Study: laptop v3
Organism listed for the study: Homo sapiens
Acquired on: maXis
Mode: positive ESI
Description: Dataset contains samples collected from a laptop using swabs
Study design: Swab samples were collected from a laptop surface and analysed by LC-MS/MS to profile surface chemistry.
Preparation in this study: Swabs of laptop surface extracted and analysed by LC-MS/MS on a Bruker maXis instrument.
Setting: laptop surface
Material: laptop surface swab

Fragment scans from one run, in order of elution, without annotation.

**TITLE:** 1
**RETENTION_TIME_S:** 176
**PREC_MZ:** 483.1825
# mass/charge int
483.1843 999
481.2594 769
297.1057 170
283.1594 221
283.1374 145
267.1531 285
265.0845 148
225.1088 251
209.1134 165
137.0564 175

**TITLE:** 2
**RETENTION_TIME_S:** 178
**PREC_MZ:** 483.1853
# mass/charge int
483.1848 895
481.2586 999
297.1139 206
267.1577 149
265.0812 137
239.1285 188
219.1077 132
137.0594 449
122.0363 226
94.0413 144

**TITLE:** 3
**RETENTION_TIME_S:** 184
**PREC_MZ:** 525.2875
# mass/charge int
525.2856 999
307.1237 53
281.1356 166
268.1503 69
267.1587 77
219.0993 122
189.0897 68
181.0497 175
157.0646 71
153.0525 81

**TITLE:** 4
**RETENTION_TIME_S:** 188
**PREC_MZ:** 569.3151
# mass/charge int
569.3130 999
343.1058 77
323.1453 128
321.1734 79
307.1507 267
209.1158 73
197.1188 92
181.0501 150
167.0709 71
151.0403 79

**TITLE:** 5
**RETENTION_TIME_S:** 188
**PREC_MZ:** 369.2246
# mass/charge int
369.2255 999
367.2008 473
351.2067 192
247.0991 173
236.1379 226
218.1253 464
163.0409 184
119.0561 215
109.0975 209
80.9609 195

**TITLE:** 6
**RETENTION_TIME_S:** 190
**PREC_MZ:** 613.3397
# mass/charge int
613.3397 999
369.2191 73
368.2045 57
368.1784 82
367.2069 120
353.1941 67
325.1984 57
307.1501 67
267.1597 86
181.0480 94

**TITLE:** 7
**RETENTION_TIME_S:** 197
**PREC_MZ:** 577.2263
# mass/charge int
577.2256 999
575.2125 101
393.1858 143
337.1000 70
335.1692 121
307.1552 89
307.1067 70
304.1546 101
267.1546 133
167.0689 73

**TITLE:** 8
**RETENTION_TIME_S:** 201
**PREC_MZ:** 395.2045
# mass/charge int
395.2034 999
393.1874 143
314.1999 44
181.0462 45
168.0719 55
167.0690 130
165.0540 68
149.0608 65
123.0436 54
121.0606 41

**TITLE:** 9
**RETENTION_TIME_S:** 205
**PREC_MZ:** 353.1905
# mass/charge int
353.1915 960
351.2133 579
351.1783 999
335.1938 181
291.1529 147
256.1416 154
191.1095 154
161.0561 162
152.0675 154
111.0436 174

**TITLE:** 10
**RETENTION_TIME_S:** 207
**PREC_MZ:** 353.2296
# mass/charge int
353.2283 828
351.1776 999
335.2204 326
333.1652 196
211.0932 212
209.1225 171
197.1094 161
191.1044 161
162.0626 212
64.0395 153

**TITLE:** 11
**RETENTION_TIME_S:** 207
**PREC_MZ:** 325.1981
# mass/charge int
325.1978 999
323.1820 254
264.1957 132
161.0943 165
147.0752 159
140.0526 194
139.0418 118
124.0678 109
116.0593 120
95.0507 109

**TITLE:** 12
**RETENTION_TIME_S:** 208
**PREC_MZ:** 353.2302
# mass/charge int
351.2188 424
351.1817 999
333.1684 195
288.0711 149
237.1173 164
185.1293 167
163.0895 144
157.1066 139
137.0584 221
115.0612 139

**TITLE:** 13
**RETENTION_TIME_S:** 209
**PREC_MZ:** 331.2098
# mass/charge int
331.2073 999
222.0557 130
211.0722 135
181.0529 178
175.0749 126
163.8115 126
146.0788 144
142.9450 133
125.0594 194
93.0875 123

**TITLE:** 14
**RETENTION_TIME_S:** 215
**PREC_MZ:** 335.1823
# mass/charge int
335.1821 999
333.2251 139
333.1691 216
227.0939 139
225.0936 98
205.0787 108
193.0967 102
177.0850 100
162.0546 98
131.0857 122

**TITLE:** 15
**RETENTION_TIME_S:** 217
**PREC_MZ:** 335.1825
# mass/charge int
335.1805 999
319.1551 100
252.0908 98
234.0665 93
211.2382 91
182.0764 91
167.1080 144
165.0744 151
143.0872 246
119.0771 101

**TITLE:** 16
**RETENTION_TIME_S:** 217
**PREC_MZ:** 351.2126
# mass/charge int
351.2130 999
349.1973 354
349.1623 215
333.2062 112
331.1833 107
251.1256 132
236.0931 123
235.0929 303
195.0997 108
125.0574 130

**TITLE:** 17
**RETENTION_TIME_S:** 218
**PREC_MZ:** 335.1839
# mass/charge int
335.1815 999
333.1661 171
259.1616 149
167.0748 171
142.0735 196
124.9998 190
114.9715 155
96.0498 146
95.0468 155
93.0720 199

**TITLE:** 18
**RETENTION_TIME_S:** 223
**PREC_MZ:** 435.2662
# mass/charge int
433.2188 694
389.1809 554
377.2339 554
255.0643 604
209.1223 465
183.0434 496
181.0516 999
167.0979 528
147.0824 566
107.0839 516

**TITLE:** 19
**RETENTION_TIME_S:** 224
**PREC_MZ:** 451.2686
# mass/charge int
451.2666 999
449.2498 221
449.2155 128
435.2697 244
434.2651 164
393.2194 110
293.1353 113
250.1511 114
249.1440 217
189.0878 109

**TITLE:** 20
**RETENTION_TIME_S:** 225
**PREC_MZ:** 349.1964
# mass/charge int
349.1986 999
347.1787 260
317.1288 164
234.1450 172
205.0989 167
173.0989 164
173.0562 207
144.0635 162
109.0301 252
50.9943 162

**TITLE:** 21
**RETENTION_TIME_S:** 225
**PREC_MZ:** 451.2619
# mass/charge int
451.2676 999
449.2462 178
435.2654 267
433.2557 268
335.1527 112
307.1777 90
283.1541 101
249.1461 249
195.1093 99
186.0662 95

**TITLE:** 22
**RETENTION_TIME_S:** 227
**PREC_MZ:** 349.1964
# mass/charge int
349.1981 999
347.1831 245
319.1825 208
195.0334 202
175.0773 195
173.1330 298
157.0615 258
147.0825 265
135.0450 185
91.0521 192

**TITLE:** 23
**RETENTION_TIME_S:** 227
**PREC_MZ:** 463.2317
# mass/charge int
447.1893 549
403.2153 487
309.1683 555
281.1588 487
212.0822 481
173.0620 913
149.0610 561
141.0893 567
131.0480 888
107.0485 999

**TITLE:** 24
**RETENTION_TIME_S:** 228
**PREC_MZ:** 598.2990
# mass/charge int
598.2956 91
596.3531 100
595.3405 160
312.0924 74
185.0733 91
184.0727 999
167.0704 197
153.0553 77
124.9990 164
107.0512 73

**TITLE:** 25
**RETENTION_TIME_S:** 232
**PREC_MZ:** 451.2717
# mass/charge int
451.2654 999
449.2490 262
433.2447 131
393.2149 120
349.1948 107
335.1853 179
251.1251 175
181.0478 134
149.0303 121
119.0844 113

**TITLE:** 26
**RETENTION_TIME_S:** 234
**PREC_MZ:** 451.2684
# mass/charge int
451.2640 999
449.2481 224
433.2599 144
393.2219 111
351.1750 116
335.1855 124
267.1596 137
251.1240 113
178.0790 113
135.1176 160

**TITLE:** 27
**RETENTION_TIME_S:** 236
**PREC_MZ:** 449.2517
# mass/charge int
449.2481 999
447.2299 212
393.2163 230
335.1836 210
335.1420 221
237.1427 237
189.0482 210
157.1006 241
147.1162 203
133.0977 194

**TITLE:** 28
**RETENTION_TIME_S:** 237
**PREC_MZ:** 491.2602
# mass/charge int
491.2612 999
489.2560 163
489.2453 259
457.2660 153
321.1694 215
271.0889 147
265.1389 248
139.1138 147
127.0769 144
109.0654 173

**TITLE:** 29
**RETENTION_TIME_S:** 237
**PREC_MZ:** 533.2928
# mass/charge int
533.2957 999
531.2684 340
517.2971 156
338.2109 163
335.1808 284
331.1411 155
321.1650 217
293.1762 247
273.1423 155
165.0913 183

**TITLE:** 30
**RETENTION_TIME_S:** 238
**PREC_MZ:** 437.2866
# mass/charge int
437.2866 999
435.2684 539
435.2386 750
419.2735 294
349.1996 127
280.1675 133
265.1352 128
247.1357 142
217.1199 135
121.0616 218

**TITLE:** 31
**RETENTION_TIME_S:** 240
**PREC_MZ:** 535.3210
# mass/charge int
535.3170 999
533.2934 690
519.3340 277
463.2621 174
335.1897 192
319.1853 170
265.1347 188
251.1257 176
233.1595 166
191.1071 180

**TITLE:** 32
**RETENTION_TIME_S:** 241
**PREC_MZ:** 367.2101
# mass/charge int
367.2104 999
365.2308 124
365.1918 161
233.1268 113
206.0767 138
179.0806 136
169.1011 160
124.9997 106
109.1016 142
91.0533 174

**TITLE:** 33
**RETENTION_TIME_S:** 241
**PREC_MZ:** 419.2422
# mass/charge int
419.2413 999
417.2236 178
401.2281 187
376.2160 165
315.0745 206
205.0784 167
181.0437 308
180.0772 224
167.0684 284
117.0717 165

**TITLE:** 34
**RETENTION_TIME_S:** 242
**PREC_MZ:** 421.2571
# mass/charge int
419.2395 999
335.1811 396
247.0961 280
225.1061 194
221.1551 247
211.0475 194
161.0966 307
133.0862 191
121.1086 204
105.0686 241

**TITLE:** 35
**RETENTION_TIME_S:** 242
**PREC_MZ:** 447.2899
# mass/charge int
447.2925 999
445.2124 152
433.2508 247
393.2174 144
335.1879 270
293.1346 169
267.1903 160
249.1514 165
231.1241 190
207.0597 220

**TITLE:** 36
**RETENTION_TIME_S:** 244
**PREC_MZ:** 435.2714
# mass/charge int
435.2685 999
433.2493 115
433.2127 88
419.2714 61
418.2579 65
417.2590 55
377.2193 56
275.1214 61
198.0697 55
175.1191 66

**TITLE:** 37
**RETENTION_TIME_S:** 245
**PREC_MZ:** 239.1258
# mass/charge int
217.9581 105
185.1286 109
167.0180 109
163.0753 126
161.0839 144
159.1138 111
159.0110 111
123.0786 118
106.0378 114
105.0340 999

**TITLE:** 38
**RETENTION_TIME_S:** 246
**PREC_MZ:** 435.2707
# mass/charge int
435.2691 999
433.2502 94
419.2704 54
419.2336 47
418.2670 49
417.2617 50
379.2083 57
377.2263 59
335.1829 60
333.2275 46

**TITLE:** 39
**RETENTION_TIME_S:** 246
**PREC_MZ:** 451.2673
# mass/charge int
451.2648 999
449.2515 318
433.2543 271
431.2329 131
393.2193 303
377.1834 176
336.1817 261
335.1817 444
277.1497 186
251.1258 175

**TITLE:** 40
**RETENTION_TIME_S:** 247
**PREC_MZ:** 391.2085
# mass/charge int
391.2056 999
389.2003 236
262.0926 122
199.1101 134
191.1099 116
147.1452 116
145.1380 125
137.0955 195
105.0710 154
97.0972 120

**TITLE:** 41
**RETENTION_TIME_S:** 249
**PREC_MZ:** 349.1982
# mass/charge int
349.1978 999
203.0968 81
193.1411 80
178.1000 83
158.0998 89
143.0778 83
128.0461 87
124.9108 104
113.8866 89
111.0765 80

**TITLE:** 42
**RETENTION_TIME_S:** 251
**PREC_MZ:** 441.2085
# mass/charge int
441.2102 999
281.1797 54
267.1172 64
261.1150 195
211.0938 61
174.1888 56
163.1627 53
153.0948 70
136.1238 52
133.0986 57

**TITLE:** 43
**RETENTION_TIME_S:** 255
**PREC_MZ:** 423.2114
# mass/charge int
423.2108 999
421.2650 242
421.2144 239
420.2425 303
351.1896 332
254.1320 268
247.1043 207
165.0889 297
161.0987 256
107.0877 373

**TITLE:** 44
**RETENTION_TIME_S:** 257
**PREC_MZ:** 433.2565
# mass/charge int
433.2541 999
431.2578 189
417.2610 277
375.2099 189
317.1700 240
207.0733 237
181.0467 330
177.0915 330
167.0673 316
95.0499 223

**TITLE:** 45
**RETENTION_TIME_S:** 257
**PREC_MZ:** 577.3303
# mass/charge int
577.3342 999
575.3251 453
463.2677 266
365.1875 238
337.1999 304
267.1528 315
263.1325 209
261.1108 343
191.1036 200
133.1073 198

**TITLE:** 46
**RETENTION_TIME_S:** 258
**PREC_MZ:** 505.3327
# mass/charge int
505.3301 999
503.2969 319
267.1555 261
265.1358 138
261.1121 113
259.0917 203
251.1244 159
203.1401 109
183.1187 105
107.0835 104

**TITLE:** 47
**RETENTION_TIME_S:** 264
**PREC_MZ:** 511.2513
# mass/charge int
511.2549 999
509.3163 332
509.2732 236
493.3220 169
323.1480 248
279.1830 167
267.1191 384
221.1140 192
161.0932 213
119.0832 173

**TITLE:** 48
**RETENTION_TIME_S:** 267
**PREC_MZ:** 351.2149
# mass/charge int
351.2104 999
349.2021 186
223.0609 164
215.1085 150
182.1003 153
158.0599 161
149.0569 153
144.0738 159
123.0444 150
110.0572 183

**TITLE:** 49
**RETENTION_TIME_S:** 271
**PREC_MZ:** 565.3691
# mass/charge int
565.3691 967
563.3566 999
548.3538 152
463.2663 157
363.2212 114
267.1557 129
265.1396 137
251.1247 171
193.1217 137
184.0791 115

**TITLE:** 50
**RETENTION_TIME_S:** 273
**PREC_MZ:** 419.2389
# mass/charge int
419.2379 999
417.2517 163
417.2230 186
375.2533 175
361.2360 225
253.7383 145
240.2405 140
229.1410 147
167.0618 159
95.0564 136

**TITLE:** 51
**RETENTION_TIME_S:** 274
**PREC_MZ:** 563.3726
# mass/charge int
561.3384 999
545.3397 248
505.3135 204
503.3267 162
448.2682 199
447.2647 285
363.2097 169
308.1144 178
131.0893 256
123.0775 177

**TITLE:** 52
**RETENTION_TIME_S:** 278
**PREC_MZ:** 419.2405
# mass/charge int
419.2391 999
417.2535 85
417.2187 65
307.1761 46
233.1183 70
227.1296 67
211.0959 66
142.0830 47
133.1086 45
95.0875 44

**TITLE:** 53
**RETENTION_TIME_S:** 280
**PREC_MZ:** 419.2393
# mass/charge int
419.2400 999
417.2644 230
417.2228 121
361.2284 149
227.1278 89
203.1412 76
187.1199 76
184.0777 75
153.0402 82
130.0814 80

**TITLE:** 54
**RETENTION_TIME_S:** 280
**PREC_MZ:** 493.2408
# mass/charge int
493.2450 999
491.2901 766
490.3073 663
467.2167 395
433.2516 419
307.1933 403
305.1311 415
249.1126 667
133.1081 438
109.0637 379

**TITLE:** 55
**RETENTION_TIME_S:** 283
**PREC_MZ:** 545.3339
# mass/charge int
545.3404 999
543.3200 494
543.2910 320
387.2032 337
349.1985 232
277.1808 267
227.1222 328
171.1021 264
135.0771 259
125.0967 273

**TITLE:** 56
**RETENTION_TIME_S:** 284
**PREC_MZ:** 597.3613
# mass/charge int
597.3588 999
595.3430 301
437.2650 152
409.2527 153
408.2358 135
379.2029 119
267.1139 119
211.0949 182
157.1011 128
151.1090 133

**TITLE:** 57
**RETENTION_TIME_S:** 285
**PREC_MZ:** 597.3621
# mass/charge int
597.3572 999
595.3419 323
479.2678 171
409.2591 183
379.2120 171
353.2314 259
227.1223 164
225.1097 190
193.1213 220
191.1090 204

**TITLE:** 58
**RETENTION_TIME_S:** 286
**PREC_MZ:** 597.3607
# mass/charge int
597.3610 999
595.3441 145
579.3426 64
361.1937 66
353.2219 83
321.2002 69
293.1752 74
261.1504 65
193.0819 65
163.1115 87

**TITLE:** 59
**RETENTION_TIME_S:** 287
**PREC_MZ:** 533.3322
# mass/charge int
531.3508 780
531.3157 999
531.2820 638
433.2462 526
335.2111 485
335.1799 680
305.1739 544
184.0734 579
145.0947 550
111.0473 485

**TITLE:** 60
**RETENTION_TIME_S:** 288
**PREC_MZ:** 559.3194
# mass/charge int
559.3257 999
557.3004 720
557.2706 554
445.2439 503
441.2328 383
361.2000 337
319.1837 418
277.2121 484
193.1230 372
147.0876 364

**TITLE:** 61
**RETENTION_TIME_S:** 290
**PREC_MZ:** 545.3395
# mass/charge int
545.3448 999
543.3255 327
543.2866 234
542.3286 210
389.2262 220
345.1789 215
329.2401 223
278.1476 212
267.1625 280
149.0976 215

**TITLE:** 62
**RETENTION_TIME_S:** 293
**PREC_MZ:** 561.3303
# mass/charge int
559.3252 999
543.3317 505
445.2554 597
419.2324 513
401.2264 441
319.1878 475
227.1355 558
213.1117 501
171.0999 535
157.0859 467

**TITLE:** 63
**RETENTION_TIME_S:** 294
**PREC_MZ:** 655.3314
# mass/charge int
655.3406 999
653.3564 508
652.3840 226
652.3477 254
467.2214 209
443.2722 221
437.2231 228
241.1033 207
227.1241 209
135.1163 219

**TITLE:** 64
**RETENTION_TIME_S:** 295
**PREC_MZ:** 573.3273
# mass/charge int
571.3632 648
571.3126 868
570.3293 896
447.2653 607
413.2217 999
319.2125 724
245.1408 627
228.1654 676
227.1254 896
191.1051 613

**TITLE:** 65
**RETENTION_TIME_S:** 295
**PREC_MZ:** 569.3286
# mass/charge int
569.3317 999
567.3404 272
409.2173 235
408.2080 141
333.2006 138
211.0902 139
183.1000 170
157.1014 148
149.0958 153
145.1082 165

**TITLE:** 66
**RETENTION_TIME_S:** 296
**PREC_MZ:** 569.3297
# mass/charge int
569.3287 999
567.3336 712
566.3746 432
417.2566 371
409.2205 670
381.2212 425
211.0949 348
149.1612 379
107.0821 456
105.0689 394

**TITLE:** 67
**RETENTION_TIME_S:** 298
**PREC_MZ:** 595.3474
# mass/charge int
595.3386 999
593.4139 140
593.3634 288
593.3276 340
574.3238 145
407.2419 478
351.2122 255
335.1895 141
309.1657 135
246.1395 145

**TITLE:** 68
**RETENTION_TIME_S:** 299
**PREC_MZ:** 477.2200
# mass/charge int
477.2167 999
475.3387 142
475.2861 135
406.2025 155
405.2018 486
389.2055 238
333.1731 263
261.1198 145
224.1707 127
133.0972 137

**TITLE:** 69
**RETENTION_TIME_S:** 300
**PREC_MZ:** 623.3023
# mass/charge int
623.3038 999
621.3978 267
620.3680 216
438.2207 158
437.2169 171
436.2024 150
435.2018 512
419.2785 199
343.1992 158
209.0790 265

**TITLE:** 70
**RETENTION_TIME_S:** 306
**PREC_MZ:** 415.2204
# mass/charge int
413.3019 248
261.1436 245
243.1391 186
187.0113 177
185.0748 168
145.0989 251
124.0655 180
120.0941 192
119.0871 999
107.0839 278

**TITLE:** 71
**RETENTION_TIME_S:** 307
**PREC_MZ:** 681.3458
# mass/charge int
681.3445 999
679.4321 148
679.3937 140
679.3554 144
494.2422 143
493.2398 276
437.2154 124
267.1208 204
227.1240 136
184.0713 125

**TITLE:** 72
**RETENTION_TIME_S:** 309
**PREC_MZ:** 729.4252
# mass/charge int
729.4158 999
727.4255 332
727.3931 292
726.4449 167
726.3870 190
725.4411 161
409.2133 256
375.2185 174
243.1168 183
171.0986 170

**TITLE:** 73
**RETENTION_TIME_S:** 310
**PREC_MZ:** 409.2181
# mass/charge int
409.2225 999
407.2692 190
407.2390 201
357.2477 175
280.3040 166
167.0891 158
157.0616 164
135.0867 158
131.0832 198
105.0745 184

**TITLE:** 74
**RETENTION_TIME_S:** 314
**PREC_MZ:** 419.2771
# mass/charge int
419.2746 999
417.2496 169
402.2875 151
401.2667 226
330.1207 85
177.0897 79
165.0892 80
159.0088 82
153.0890 86
147.0784 115

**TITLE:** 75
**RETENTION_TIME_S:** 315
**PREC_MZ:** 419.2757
# mass/charge int
419.2780 999
417.2536 75
401.2684 140
320.1491 57
272.0947 56
253.1021 61
248.1221 75
234.1541 56
221.1167 56
119.0846 57

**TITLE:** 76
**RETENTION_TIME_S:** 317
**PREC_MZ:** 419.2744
# mass/charge int
419.2754 999
402.2699 115
373.2441 90
303.1617 98
238.1882 87
227.1303 86
218.1171 140
217.1901 89
163.0740 93
145.0972 89

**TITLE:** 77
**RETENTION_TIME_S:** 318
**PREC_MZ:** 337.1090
# mass/charge int
337.1051 999
302.2823 73
271.1091 77
162.0247 83
160.9928 100
149.0645 77
125.0578 73
106.0381 117
105.0357 146
83.9585 82

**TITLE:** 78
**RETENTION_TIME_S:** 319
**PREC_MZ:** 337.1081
# mass/charge int
337.1047 999
332.0889 164
224.1237 124
207.0942 118
165.9150 144
164.9891 113
160.9877 160
146.1025 115
119.0195 149
105.0332 202

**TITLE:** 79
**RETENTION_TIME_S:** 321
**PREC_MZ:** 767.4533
# mass/charge int
767.4536 999
765.4299 218
580.3539 106
579.3499 295
459.2573 90
353.2259 200
227.1293 92
211.0920 103
171.1003 142
125.0939 97

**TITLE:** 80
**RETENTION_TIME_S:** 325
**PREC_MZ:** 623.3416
# mass/charge int
623.3355 999
621.4223 272
621.3715 338
620.3818 186
435.2371 207
420.2406 175
225.1088 165
211.0956 165
171.1009 347
125.0925 163

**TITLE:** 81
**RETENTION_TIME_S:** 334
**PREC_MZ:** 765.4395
# mass/charge int
765.4430 999
763.4390 510
745.4311 194
579.3436 173
577.3354 351
537.3500 206
437.2668 192
437.2218 182
245.1207 184
227.1266 244

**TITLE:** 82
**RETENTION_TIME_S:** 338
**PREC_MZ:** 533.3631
# mass/charge int
533.3651 999
531.3633 365
531.2495 64
530.2789 57
417.2650 63
347.2164 108
184.0730 62
125.0974 82
109.0995 68
105.0665 69

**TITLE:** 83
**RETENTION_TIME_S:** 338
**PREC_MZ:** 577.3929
# mass/charge int
577.3871 999
575.3387 312
403.2412 210
377.1938 210
363.2072 183
293.2039 282
275.1266 175
163.0731 250
153.0574 183
119.0817 169

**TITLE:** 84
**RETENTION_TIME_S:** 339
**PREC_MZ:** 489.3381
# mass/charge int
489.3397 999
487.3062 154
249.1378 86
220.8741 80
214.0653 76
187.1116 74
165.8559 74
163.1100 104
159.0812 124
155.0070 75

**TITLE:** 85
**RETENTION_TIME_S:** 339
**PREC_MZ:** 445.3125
# mass/charge int
445.3110 999
443.2836 66
404.2514 56
355.2051 57
277.1428 56
263.1264 64
229.0849 65
163.1473 56
158.2071 60
133.1003 63

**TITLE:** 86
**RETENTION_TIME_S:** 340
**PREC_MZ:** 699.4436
# mass/charge int
699.4416 999
697.4159 102
696.4471 50
682.4360 58
681.4377 48
555.3371 38
511.3357 127
410.7741 34
287.1595 39
195.0987 35

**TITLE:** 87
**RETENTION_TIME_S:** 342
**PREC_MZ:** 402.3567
# mass/charge int
296.3163 164
284.2644 157
283.2625 999
260.1643 142
205.0788 157
202.1647 147
161.1421 157
153.0845 142
149.1029 169
135.0541 138

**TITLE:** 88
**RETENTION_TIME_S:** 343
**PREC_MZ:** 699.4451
# mass/charge int
699.4467 999
697.4166 168
509.3097 94
365.1347 138
361.2014 98
357.2064 94
333.2069 88
179.1087 73
165.1239 90
163.0737 256

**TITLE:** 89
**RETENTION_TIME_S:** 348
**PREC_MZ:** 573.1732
# mass/charge int
573.1749 999
571.3568 436
571.3195 240
559.3241 303
385.2385 362
381.1043 196
345.1650 196
291.1920 229
261.1090 326
131.0814 224

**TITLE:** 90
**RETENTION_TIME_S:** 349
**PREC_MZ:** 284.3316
# mass/charge int
284.3306 999
237.2289 108
192.7852 72
189.1224 69
169.1313 84
161.0517 83
146.0980 78
129.8641 86
105.0718 75
98.1150 66

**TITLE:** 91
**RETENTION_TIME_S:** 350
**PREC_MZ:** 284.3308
# mass/charge int
284.3304 999
191.9862 102
183.0245 104
151.1056 88
148.8700 118
135.0449 107
131.0062 93
113.0795 116
93.0681 88
92.0218 88

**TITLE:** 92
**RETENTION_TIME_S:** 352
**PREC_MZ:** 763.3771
# mass/charge int
423.2368 50
422.2354 199
421.2317 999
365.1335 104
322.1467 62
321.1439 237
221.0542 80
203.0450 37
146.9821 86

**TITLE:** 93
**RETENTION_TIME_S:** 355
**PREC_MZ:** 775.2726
# mass/charge int
773.4791 90
772.5042 96
437.2794 139
435.2769 177
433.2539 140
431.2424 97
367.1398 138
366.1388 226
365.1353 999
329.1606 101

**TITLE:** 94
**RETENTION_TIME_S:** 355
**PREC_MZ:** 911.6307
# mass/charge int
911.6281 999
615.3260 120
369.2340 154
365.1359 96
301.1785 97
245.1385 136
225.1718 114
193.1149 112
137.0925 96
103.1252 89

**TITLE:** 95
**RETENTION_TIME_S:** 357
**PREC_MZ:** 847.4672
# mass/charge int
847.4658 999
845.5159 78
685.4023 107
659.3636 126
592.2241 60
591.2275 321
523.3543 51
497.3125 91
429.1689 126
347.0979 50

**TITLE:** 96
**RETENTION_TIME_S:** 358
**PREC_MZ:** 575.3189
# mass/charge int
575.3243 999
573.4007 202
573.3842 450
573.3107 207
401.2307 176
305.2142 247
293.1742 200
269.7746 178
262.1411 233
193.1192 228

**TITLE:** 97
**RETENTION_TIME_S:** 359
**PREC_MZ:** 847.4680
# mass/charge int
847.4659 999
845.5154 334
845.4754 242
656.4075 272
592.2300 220
531.2592 265
487.2983 205
419.2672 235
365.1509 232
133.1040 210

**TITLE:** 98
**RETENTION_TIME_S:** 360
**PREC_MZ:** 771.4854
# mass/charge int
771.4843 999
767.4626 97
531.2520 71
475.2295 73
466.2789 71
450.2833 70
397.2088 65
302.1779 74
205.1147 69
135.0851 82

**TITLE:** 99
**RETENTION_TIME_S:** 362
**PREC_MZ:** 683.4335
# mass/charge int
683.4343 999
681.4421 38
651.4149 33
598.3241 48
597.3326 50
435.2209 30
405.2432 36
243.1240 32
184.0723 38
156.0748 33

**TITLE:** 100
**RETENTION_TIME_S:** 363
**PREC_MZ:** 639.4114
# mass/charge int
639.4078 999
637.4113 58
554.3024 42
553.2958 85
365.1359 189
287.1457 40
199.0994 43
185.0778 58
184.0728 617
124.9984 43
